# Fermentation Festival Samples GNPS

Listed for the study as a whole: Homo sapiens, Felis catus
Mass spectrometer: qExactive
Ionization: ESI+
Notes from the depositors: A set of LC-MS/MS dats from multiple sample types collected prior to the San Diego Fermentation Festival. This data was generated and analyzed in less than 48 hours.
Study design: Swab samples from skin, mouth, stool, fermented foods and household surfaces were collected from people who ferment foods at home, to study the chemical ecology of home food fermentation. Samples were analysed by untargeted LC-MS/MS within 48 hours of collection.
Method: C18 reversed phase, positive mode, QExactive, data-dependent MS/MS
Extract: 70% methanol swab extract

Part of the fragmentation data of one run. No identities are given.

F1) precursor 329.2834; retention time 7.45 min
109.1012 (61), 119.0857 (39), 121.1017 (46), 123.1170 (38), 133.1013 (45), 175.1481 (99), 189.1634 (100), 207.1740 (60), 311.2727 (65), 329.2835 (41)

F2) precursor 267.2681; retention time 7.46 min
109.1014 (100), 111.0805 (3), 111.1171 (16), 121.1028 (3), 123.1169 (33), 137.1322 (11), 171.0061 (3)

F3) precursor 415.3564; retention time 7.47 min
107.0859 (14), 109.1014 (31), 121.0648 (17), 121.1013 (14), 135.1169 (15), 157.1013 (20), 159.1167 (21), 379.3358 (56), 397.3462 (100), 415.3555 (45)

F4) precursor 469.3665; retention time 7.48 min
109.1015 (22), 121.1012 (9), 123.1169 (23), 137.1324 (62), 171.1166 (12), 173.1326 (15), 201.1637 (9), 351.3037 (15), 409.3460 (21), 469.3654 (100)

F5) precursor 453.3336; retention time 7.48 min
109.1013 (8), 121.1012 (6), 123.1167 (7), 137.1324 (11), 189.1274 (5), 297.1844 (5), 407.3306 (12), 417.3148 (9), 435.3239 (46), 453.3338 (100)

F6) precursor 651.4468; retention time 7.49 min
197.0783 (6), 211.0939 (9), 213.1110 (4), 227.1277 (3), 395.2034 (24), 463.3391 (10), 477.3544 (14), 491.3335 (9), 505.3484 (7), 651.4424 (100)

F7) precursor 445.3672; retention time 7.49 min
107.0860 (52), 109.1014 (58), 121.1016 (46), 145.1008 (49), 147.1166 (45), 269.1897 (61), 273.1847 (52), 287.2005 (89), 409.3463 (85), 427.3565 (100)

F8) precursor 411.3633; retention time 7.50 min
109.1014 (44), 123.1169 (34), 147.1167 (34), 159.1166 (57), 161.1322 (43), 173.1322 (32), 199.1480 (38), 253.1947 (59), 393.3515 (100), 411.3632 (89)

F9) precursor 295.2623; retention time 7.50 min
107.0857 (47), 109.1014 (73), 121.1013 (58), 123.1169 (47), 133.1011 (71), 135.1166 (44), 147.1166 (60), 245.2260 (100), 263.2367 (54), 277.2166 (49)

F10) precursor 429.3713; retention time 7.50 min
109.1015 (39), 121.1012 (31), 123.1170 (30), 133.1009 (31), 147.1169 (27), 157.1013 (30), 159.1168 (34), 393.3509 (75), 411.3618 (98), 429.3715 (100)

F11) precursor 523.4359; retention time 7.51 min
109.1014 (100), 121.1014 (38), 123.1170 (45), 125.0961 (23), 147.1164 (39), 151.1121 (50), 165.1280 (51), 249.2218 (37), 277.2162 (100), 295.2278 (51)

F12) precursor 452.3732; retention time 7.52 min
109.1014 (3), 119.0858 (2), 154.1225 (6), 155.1064 (10), 180.1382 (3), 196.1330 (13), 262.2527 (3), 404.3518 (14), 416.3518 (8), 434.3623 (100)

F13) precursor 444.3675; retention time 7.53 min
109.1014 (17), 111.1171 (8), 113.0600 (5), 115.0755 (8), 123.1168 (10), 125.0597 (100), 137.1324 (5), 143.0701 (67), 249.2573 (2), 267.2677 (9)

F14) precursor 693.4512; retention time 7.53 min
125.0959 (3), 189.1119 (4), 193.0835 (1), 211.0938 (22), 227.1275 (11), 249.1091 (5), 437.2138 (21), 483.3684 (5), 505.3490 (44), 693.4527 (100)

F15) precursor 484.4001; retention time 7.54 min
107.0857 (64), 109.1014 (100), 111.0807 (24), 123.1169 (82), 133.1009 (9), 151.1118 (17), 169.1223 (21), 228.1589 (13), 398.3628 (12), 484.3999 (49)

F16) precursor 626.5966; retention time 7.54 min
306.2780 (5), 308.2937 (5), 319.3101 (19), 321.3259 (18), 626.5974 (100)

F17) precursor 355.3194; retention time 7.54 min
109.1015 (39), 111.1170 (32), 123.1167 (41), 133.1011 (16), 141.1272 (37), 147.1168 (10), 245.2263 (18), 285.0114 (10), 308.8985 (35), 309.3147 (100)

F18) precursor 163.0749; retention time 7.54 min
105.0338 (100), 107.0858 (10), 121.1011 (3), 139.9818 (3), 145.0647 (5), 163.0751 (47)

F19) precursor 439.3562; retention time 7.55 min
109.1014 (8), 121.1013 (7), 123.1169 (7), 133.1011 (6), 135.1166 (7), 149.0597 (8), 177.1272 (15), 256.2349 (8), 421.3458 (62), 439.3566 (100)

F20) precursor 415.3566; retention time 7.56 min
107.0858 (3), 109.1014 (5), 123.1170 (3), 135.1166 (3), 159.1166 (5), 175.1115 (8), 253.1947 (3), 379.3351 (13), 397.3457 (22), 415.3563 (100)

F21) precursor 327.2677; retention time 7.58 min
107.0857 (50), 109.1014 (83), 119.0854 (31), 121.1012 (91), 123.1169 (35), 133.1010 (42), 175.1476 (43), 205.1584 (47), 241.1950 (36), 327.2678 (100)

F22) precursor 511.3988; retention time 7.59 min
107.0858 (17), 109.1014 (17), 123.1166 (7), 125.0961 (100), 135.0806 (7), 143.1063 (6), 171.1011 (14), 189.1119 (49), 227.1272 (14), 511.3994 (17)

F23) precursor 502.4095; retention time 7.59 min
109.1013 (88), 119.0856 (8), 123.1169 (6), 155.1067 (26), 173.1171 (41), 229.1431 (74), 239.2367 (8), 313.2728 (100), 461.3426 (7), 467.3727 (73)

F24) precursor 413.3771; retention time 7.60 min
133.1010 (22), 145.1010 (24), 147.1166 (27), 159.1166 (81), 161.1322 (43), 173.1322 (34), 199.1478 (23), 213.1634 (31), 255.2101 (28), 395.3665 (100)

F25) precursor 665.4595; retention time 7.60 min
125.0962 (3), 183.0987 (6), 211.0937 (16), 227.1270 (6), 249.1099 (3), 409.2182 (25), 455.3728 (6), 477.3543 (24), 505.3490 (19), 665.4587 (100)

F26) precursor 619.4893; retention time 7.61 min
133.0850 (1), 303.2293 (1), 321.2395 (39), 335.1808 (2), 339.2484 (4), 497.3235 (1), 601.4797 (34), 619.4879 (100)

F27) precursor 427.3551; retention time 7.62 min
109.1012 (21), 121.1011 (10), 123.1168 (14), 135.1162 (11), 145.1005 (12), 147.1162 (12), 159.1165 (13), 381.3515 (24), 409.3451 (22), 427.3564 (100)

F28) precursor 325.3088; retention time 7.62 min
107.0857 (53), 109.1014 (57), 121.1013 (69), 125.0962 (59), 135.1167 (85), 139.1116 (78), 149.1323 (100), 153.1272 (66), 163.1479 (79), 177.1637 (52)

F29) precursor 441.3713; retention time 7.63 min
107.0858 (28), 109.1013 (57), 121.1013 (43), 135.1168 (34), 149.1322 (27), 175.1480 (33), 231.2103 (27), 405.3501 (52), 423.3627 (100), 441.3739 (34)

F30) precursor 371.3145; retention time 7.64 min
101.0600 (53), 111.0442 (87), 129.0546 (100), 147.0649 (32)

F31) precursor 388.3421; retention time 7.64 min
101.0600 (34), 111.0442 (61), 129.0546 (100), 147.0649 (51)

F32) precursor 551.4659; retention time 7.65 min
107.0857 (31), 109.1014 (86), 119.0857 (34), 121.1012 (52), 133.1011 (39), 137.0959 (48), 149.1324 (32), 177.1270 (39), 277.2154 (100), 295.2265 (39)

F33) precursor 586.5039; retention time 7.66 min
107.0858 (18), 109.1013 (34), 119.0856 (17), 121.1009 (19), 125.0961 (20), 151.1116 (20), 161.1324 (25), 259.2048 (19), 277.2157 (100), 295.2255 (37)

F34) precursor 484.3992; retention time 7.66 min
101.0600 (49), 113.0600 (51), 129.0547 (29), 133.1011 (69), 147.1165 (32), 151.1118 (19), 157.1008 (19), 175.1115 (95), 193.1220 (100), 211.1326 (55)

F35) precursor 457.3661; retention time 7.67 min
107.0858 (48), 109.1013 (79), 121.1014 (68), 135.1168 (45), 161.1323 (43), 175.1481 (42), 311.2726 (49), 405.3510 (67), 423.3612 (100), 457.3667 (49)

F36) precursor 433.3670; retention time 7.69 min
107.0857 (44), 109.1013 (46), 123.1169 (44), 147.1166 (51), 179.1064 (52), 207.1374 (72), 221.1532 (58), 261.1846 (89), 275.2001 (62), 415.3561 (100)

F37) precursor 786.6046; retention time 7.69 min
125.0001 (3), 184.0731 (100), 243.2105 (3), 260.2371 (16), 261.2224 (13), 262.2521 (4), 278.2472 (18), 296.2576 (7), 328.3202 (3), 606.5433 (20)

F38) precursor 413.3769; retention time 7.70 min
133.1013 (30), 145.1012 (28), 147.1165 (30), 159.1166 (86), 161.1323 (40), 173.1323 (37), 213.1636 (28), 255.2102 (25), 395.3688 (100), 413.3823 (32)

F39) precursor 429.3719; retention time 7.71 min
157.1010 (35), 159.1165 (23), 175.1116 (16), 199.1478 (15), 211.1479 (21), 229.1584 (16), 253.1944 (20), 393.3508 (100), 411.3614 (93), 429.3718 (22)

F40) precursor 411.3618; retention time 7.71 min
109.1014 (16), 157.1011 (35), 159.1168 (18), 197.1320 (13), 199.1480 (16), 211.1479 (20), 225.1633 (14), 253.1945 (22), 393.3511 (100), 411.3629 (83)

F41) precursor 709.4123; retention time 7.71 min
523.2092 (1), 539.5371 (1), 551.2772 (1), 579.2759 (18), 597.2849 (3), 607.3406 (4), 635.3388 (4), 653.3492 (30), 709.4094 (100)

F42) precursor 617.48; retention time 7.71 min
317.1761 (1), 317.2077 (4), 319.2238 (25), 321.2397 (4), 333.1674 (2), 335.2187 (29), 337.2361 (4), 339.2524 (1), 599.4659 (6), 617.4758 (100)

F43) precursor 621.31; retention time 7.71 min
215.1427 (16), 223.0516 (100), 241.0619 (14), 271.2047 (24), 279.1140 (51), 397.0593 (19), 433.1525 (11), 453.1220 (64), 509.1846 (56), 621.3083 (14)

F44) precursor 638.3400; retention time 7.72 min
215.1427 (12), 223.0515 (42), 271.2051 (24), 279.1140 (37), 335.1760 (14), 397.0590 (9), 453.1218 (50), 509.1844 (100), 565.2476 (8), 621.3103 (25)

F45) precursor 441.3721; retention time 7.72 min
107.0858 (44), 109.1013 (75), 121.1014 (55), 123.1169 (44), 135.1167 (65), 149.1325 (42), 231.2103 (38), 405.3515 (57), 423.3620 (79), 441.3777 (100)

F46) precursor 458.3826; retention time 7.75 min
109.1011 (14), 111.1170 (9), 115.0757 (10), 121.1017 (3), 123.1167 (9), 125.0598 (100), 137.1321 (9), 143.0702 (63), 281.2811 (4), 440.4110 (4)

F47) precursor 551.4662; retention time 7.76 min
105.0701 (33), 107.0857 (43), 109.1013 (68), 121.1015 (38), 125.0961 (54), 135.1165 (33), 149.1320 (34), 151.1115 (35), 277.2154 (100), 295.2272 (34)

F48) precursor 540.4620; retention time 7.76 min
110.0966 (13), 120.0806 (9), 121.0648 (12), 126.0913 (24), 138.0912 (100), 139.0753 (20), 156.1018 (80), 174.1123 (34), 522.4508 (58), 540.4627 (38)

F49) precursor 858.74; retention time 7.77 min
109.1014 (2), 159.1164 (3), 175.1118 (4), 184.0732 (8), 393.3509 (4), 394.3542 (4), 411.3619 (11), 412.3659 (9), 429.3720 (100), 430.3752 (95)

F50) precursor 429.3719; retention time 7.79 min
109.1014 (4), 135.1169 (4), 157.1007 (4), 159.1167 (6), 163.1115 (4), 175.1114 (8), 253.1943 (3), 393.3507 (11), 411.3615 (22), 429.3720 (100)

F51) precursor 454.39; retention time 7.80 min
154.1223 (6), 155.1063 (9), 180.1378 (3), 196.1328 (15), 210.1485 (2), 264.2679 (3), 282.2785 (2), 406.3669 (15), 418.3671 (9), 436.3776 (100)

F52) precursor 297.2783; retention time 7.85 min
107.0856 (48), 109.1015 (47), 111.1169 (34), 121.1013 (84), 123.1167 (21), 135.1167 (100), 149.1323 (62), 163.1479 (34), 247.2417 (57), 265.2523 (27)

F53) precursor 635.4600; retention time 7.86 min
109.1015 (2), 195.0992 (5), 207.0991 (2), 211.0938 (100), 617.4528 (10), 635.4628 (83)

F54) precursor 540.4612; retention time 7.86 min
110.0965 (12), 120.0810 (9), 121.0647 (12), 126.0912 (23), 138.0912 (100), 139.0751 (20), 156.1018 (81), 174.1122 (31), 522.4512 (56), 540.4626 (36)

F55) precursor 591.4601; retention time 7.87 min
195.0990 (2), 209.1144 (1), 235.1303 (11), 307.1913 (1), 317.2092 (7), 335.1778 (2), 335.2184 (55), 411.3631 (4), 573.4520 (2), 591.4598 (100)

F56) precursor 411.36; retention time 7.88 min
109.1016 (20), 145.1009 (19), 147.1167 (27), 157.1011 (34), 159.1167 (30), 161.1325 (17), 175.1114 (22), 253.1942 (17), 393.3513 (59), 411.3621 (100)

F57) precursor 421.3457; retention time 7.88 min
109.1015 (6), 121.1013 (8), 133.1013 (5), 159.1168 (6), 173.1322 (27), 175.1480 (13), 191.1795 (8), 199.1485 (5), 217.1585 (100), 421.3453 (8)

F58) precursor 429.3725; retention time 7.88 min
109.1014 (21), 123.1168 (15), 147.1166 (19), 157.1010 (19), 159.1167 (20), 175.1116 (17), 253.1944 (19), 393.3510 (49), 411.3616 (65), 429.3720 (100)

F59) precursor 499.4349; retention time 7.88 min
109.1015 (80), 111.1170 (68), 119.0857 (39), 123.1168 (53), 133.1012 (67), 141.1272 (43), 147.1168 (52), 161.1322 (52), 245.2259 (100), 263.2369 (44)

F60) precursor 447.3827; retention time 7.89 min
145.1010 (19), 147.1169 (24), 157.1009 (30), 159.1166 (35), 173.1323 (19), 175.1117 (17), 253.1948 (17), 383.3687 (16), 393.3512 (100), 411.3626 (34)

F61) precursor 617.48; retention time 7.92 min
195.0988 (10), 235.1305 (6), 317.2106 (4), 319.2250 (3), 333.1668 (15), 335.1797 (2), 335.2185 (51), 337.2333 (7), 393.3535 (3), 617.4763 (100)

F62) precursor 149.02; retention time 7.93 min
105.0337 (70), 107.0856 (2), 121.0285 (14), 121.1014 (4), 121.9666 (4), 149.0231 (100)

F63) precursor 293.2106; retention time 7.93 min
119.0857 (14), 133.1011 (12), 145.1012 (12), 149.0960 (27), 151.1115 (100), 163.1115 (57), 177.1271 (17), 223.1323 (43), 275.1993 (38), 293.2101 (41)

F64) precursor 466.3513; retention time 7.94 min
105.0337 (12), 149.0596 (91), 163.0752 (10), 269.2470 (9), 283.2626 (100)

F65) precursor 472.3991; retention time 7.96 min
109.1014 (15), 111.1170 (8), 113.0599 (4), 115.0756 (9), 123.1169 (9), 125.0597 (100), 125.1325 (3), 137.1323 (4), 143.0701 (61), 295.2985 (5)

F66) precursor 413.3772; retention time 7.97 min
105.0702 (31), 109.1014 (33), 133.1010 (41), 147.1167 (43), 159.1167 (87), 161.1322 (38), 173.1322 (33), 213.1636 (37), 395.3674 (100), 413.3766 (36)

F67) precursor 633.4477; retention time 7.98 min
211.0937 (46), 445.3433 (18), 463.3566 (1), 633.4469 (100)

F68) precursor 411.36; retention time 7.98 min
107.0859 (10), 109.1014 (14), 133.1011 (10), 135.1170 (10), 147.1169 (11), 149.1323 (9), 157.1008 (13), 159.1168 (11), 393.3508 (23), 411.3615 (100)

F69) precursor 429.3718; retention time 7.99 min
109.1014 (41), 111.1170 (31), 145.1010 (34), 147.1166 (32), 159.1166 (40), 175.1115 (51), 271.2051 (31), 393.3510 (53), 411.3614 (100), 429.3714 (31)

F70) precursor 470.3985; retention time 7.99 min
111.1171 (15), 175.1116 (26), 217.1585 (19), 229.1585 (19), 257.1897 (16), 271.2050 (20), 357.3144 (22), 393.3510 (28), 411.3615 (100), 429.3719 (40)

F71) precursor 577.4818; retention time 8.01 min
107.0857 (46), 109.1014 (81), 111.0807 (35), 121.1013 (74), 133.1011 (34), 135.1168 (53), 137.0962 (35), 149.1323 (45), 277.2157 (100), 295.2276 (34)

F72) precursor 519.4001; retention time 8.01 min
235.1302 (100), 319.2239 (52), 519.4016 (78)

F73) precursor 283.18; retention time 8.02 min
113.9639 (12), 190.8720 (5), 208.8835 (31), 213.8880 (30), 218.8670 (21), 224.8781 (4), 231.8994 (100), 236.8781 (57), 241.8837 (19), 259.8937 (23)

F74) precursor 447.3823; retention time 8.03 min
111.1169 (15), 135.1165 (16), 157.1008 (38), 159.1166 (25), 171.1165 (17), 175.1116 (23), 199.1478 (15), 393.3507 (100), 411.3617 (92), 429.3733 (36)

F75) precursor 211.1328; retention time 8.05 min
101.0600 (53), 105.0703 (31), 113.0599 (74), 119.0857 (18), 133.1012 (100), 147.1167 (43), 151.1113 (15), 157.1016 (26), 175.1118 (56), 193.1223 (34)

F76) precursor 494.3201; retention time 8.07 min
253.0419 (38), 309.1044 (93), 327.1158 (2), 365.1670 (100), 421.2295 (6)

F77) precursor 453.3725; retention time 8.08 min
109.1014 (40), 123.1169 (37), 137.1324 (100), 175.1480 (19), 201.1635 (21), 203.1792 (34), 213.1635 (23), 215.1791 (28), 243.2103 (32), 393.3509 (54)

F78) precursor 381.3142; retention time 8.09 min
109.1014 (3), 133.1012 (2), 145.1012 (6), 147.1167 (3), 159.1165 (5), 173.0959 (39), 173.1319 (2), 340.3568 (100), 381.3114 (14)

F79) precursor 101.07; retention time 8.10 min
100.9575 (3), 101.0713 (100), 101.0793 (24), 101.1075 (3)

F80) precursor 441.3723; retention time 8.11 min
107.0857 (38), 109.1014 (70), 121.1013 (72), 123.1169 (57), 133.1011 (36), 135.1167 (48), 137.1323 (41), 149.1323 (35), 245.2258 (43), 441.3720 (100)

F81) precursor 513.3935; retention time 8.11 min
109.1014 (7), 133.1009 (7), 163.1476 (6), 175.1477 (7), 189.1636 (44), 191.1792 (48), 201.1632 (8), 203.1792 (100), 217.1948 (7), 393.3507 (9)

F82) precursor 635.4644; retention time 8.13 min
211.0936 (100), 617.4524 (99), 635.4627 (17)

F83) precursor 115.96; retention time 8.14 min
112.4602 (100)

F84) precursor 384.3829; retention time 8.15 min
100.0761 (37), 107.0859 (45), 109.1015 (58), 111.0809 (36), 111.1171 (100), 114.0915 (52), 121.1012 (52), 135.1169 (68), 149.1326 (41), 366.3706 (51)

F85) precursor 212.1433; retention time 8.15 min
120.0808 (27), 181.1006 (25), 190.9053 (4), 212.1432 (100)

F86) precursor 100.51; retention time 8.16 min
100.0760 (100), 100.1125 (11), 100.9570 (2)

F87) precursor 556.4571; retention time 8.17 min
101.0599 (13), 109.1015 (7), 121.1013 (7), 129.0543 (9), 149.0961 (19), 163.1113 (18), 167.1065 (42), 181.1221 (7), 191.1063 (38), 209.1169 (100)

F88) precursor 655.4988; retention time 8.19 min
119.0869 (10), 225.1095 (20), 397.3471 (13), 411.3607 (100), 430.7762 (10), 449.3052 (19), 485.8899 (10), 512.9938 (12)

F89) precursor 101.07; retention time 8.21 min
101.0350 (3), 101.0713 (100), 101.0792 (19), 101.1076 (7), 101.1154 (2)

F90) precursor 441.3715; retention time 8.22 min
107.0858 (28), 109.1014 (71), 121.1012 (38), 123.1169 (46), 133.1011 (30), 135.1171 (54), 137.1324 (39), 161.1322 (27), 257.2256 (28), 441.3711 (100)

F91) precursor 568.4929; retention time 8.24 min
110.0966 (12), 120.0808 (8), 121.0648 (10), 126.0914 (18), 138.0912 (100), 139.0752 (22), 156.1017 (69), 174.1123 (25), 550.4819 (49), 568.4946 (29)

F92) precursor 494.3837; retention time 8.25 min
105.0337 (34), 109.1013 (3), 149.0596 (3), 163.0751 (94), 253.0424 (4), 297.2782 (100), 309.1042 (10), 311.2941 (2), 365.1668 (8)

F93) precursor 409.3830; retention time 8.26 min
107.0858 (56), 109.1013 (100), 121.1012 (65), 123.1167 (69), 133.1009 (44), 135.1168 (53), 137.1320 (48), 149.1323 (50), 161.1324 (40), 163.1481 (41)

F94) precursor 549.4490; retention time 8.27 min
128.0953 (1), 199.1690 (17), 200.1724 (14), 321.2393 (32), 549.4499 (100)

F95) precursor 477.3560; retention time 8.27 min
105.0337 (56), 109.1015 (5), 149.0602 (8), 163.0750 (100), 253.0418 (5), 297.2781 (74), 309.1040 (6), 311.2934 (6)

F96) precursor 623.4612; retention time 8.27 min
133.1009 (2), 159.1169 (4), 211.0938 (100), 383.8271 (2), 395.3647 (15), 411.3634 (3), 623.4539 (72)

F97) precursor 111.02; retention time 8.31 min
102.9565 (47), 106.0151 (100)

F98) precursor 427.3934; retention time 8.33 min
107.0858 (37), 109.1013 (100), 111.1172 (40), 121.1012 (52), 123.1166 (61), 135.1167 (57), 137.1322 (41), 149.1325 (65), 163.1474 (37), 177.1635 (32)

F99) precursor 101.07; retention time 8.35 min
101.0348 (31), 101.0713 (100), 101.0792 (14), 101.1076 (19)

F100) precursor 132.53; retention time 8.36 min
100.0143 (8), 101.0108 (4), 105.0701 (9), 109.9498 (2), 115.9644 (8), 117.9597 (100), 118.9677 (26), 121.9658 (4)

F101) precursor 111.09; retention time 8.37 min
102.9567 (1), 111.0919 (100)

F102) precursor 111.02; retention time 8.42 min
102.9566 (100)

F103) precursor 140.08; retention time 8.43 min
116.9721 (100), 122.0714 (27), 123.0915 (5), 140.0816 (37)

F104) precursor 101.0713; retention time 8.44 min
101.0348 (45), 101.0713 (100), 101.1077 (26)

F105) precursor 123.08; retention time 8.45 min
122.9277 (3), 123.0793 (100), 123.0917 (96), 123.1167 (15)

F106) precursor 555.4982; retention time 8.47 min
109.1014 (86), 111.1169 (68), 121.1015 (42), 123.1168 (75), 133.1010 (66), 141.1272 (100), 147.1166 (45), 161.1327 (43), 245.2258 (96), 263.2363 (65)

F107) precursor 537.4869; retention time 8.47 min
109.1016 (8), 121.1014 (2), 133.1009 (2), 147.1171 (4), 149.1317 (2), 161.1324 (2), 245.2268 (2), 281.2945 (22), 282.2785 (100), 299.3047 (12)

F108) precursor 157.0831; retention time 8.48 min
108.0842 (3), 111.1169 (3), 115.9643 (100), 133.9745 (13), 139.1115 (5), 140.1181 (5), 157.0840 (54)

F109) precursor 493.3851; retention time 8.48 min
269.1355 (20), 381.2604 (96), 493.3853 (100)

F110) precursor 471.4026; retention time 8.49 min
104.9925 (19), 107.0339 (7), 117.0182 (5), 135.0286 (100), 173.9971 (3), 198.0088 (3), 309.2217 (4), 412.0805 (4), 447.3438 (6)

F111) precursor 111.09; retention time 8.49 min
102.9568 (1), 111.0919 (100)

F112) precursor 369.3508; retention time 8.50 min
109.1012 (61), 123.1168 (36), 135.1166 (66), 147.1166 (75), 149.1324 (51), 161.1323 (79), 175.1482 (44), 203.1791 (33), 215.1796 (34), 369.3503 (100)

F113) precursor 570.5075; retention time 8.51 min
109.1014 (30), 123.1169 (26), 127.1116 (31), 135.1168 (18), 137.1322 (9), 153.1275 (12), 169.1221 (83), 183.1374 (12), 261.2210 (11), 279.2313 (100)

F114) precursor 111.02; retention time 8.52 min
110.0715 (4), 111.0442 (1), 111.0565 (2), 111.0676 (3), 111.0919 (100)

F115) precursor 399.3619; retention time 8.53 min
109.0650 (100), 109.1013 (14), 123.0807 (14), 135.1166 (11), 149.1326 (12), 163.1480 (10), 177.1270 (19), 303.3030 (10), 381.3513 (27), 399.3602 (69)

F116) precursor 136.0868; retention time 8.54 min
109.0762 (30), 119.0604 (8), 121.0632 (1), 136.0868 (100)

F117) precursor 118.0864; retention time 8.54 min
100.1126 (15), 112.0560 (1), 118.0863 (100)

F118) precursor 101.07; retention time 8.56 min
101.0348 (53), 101.0713 (100), 101.1076 (38)
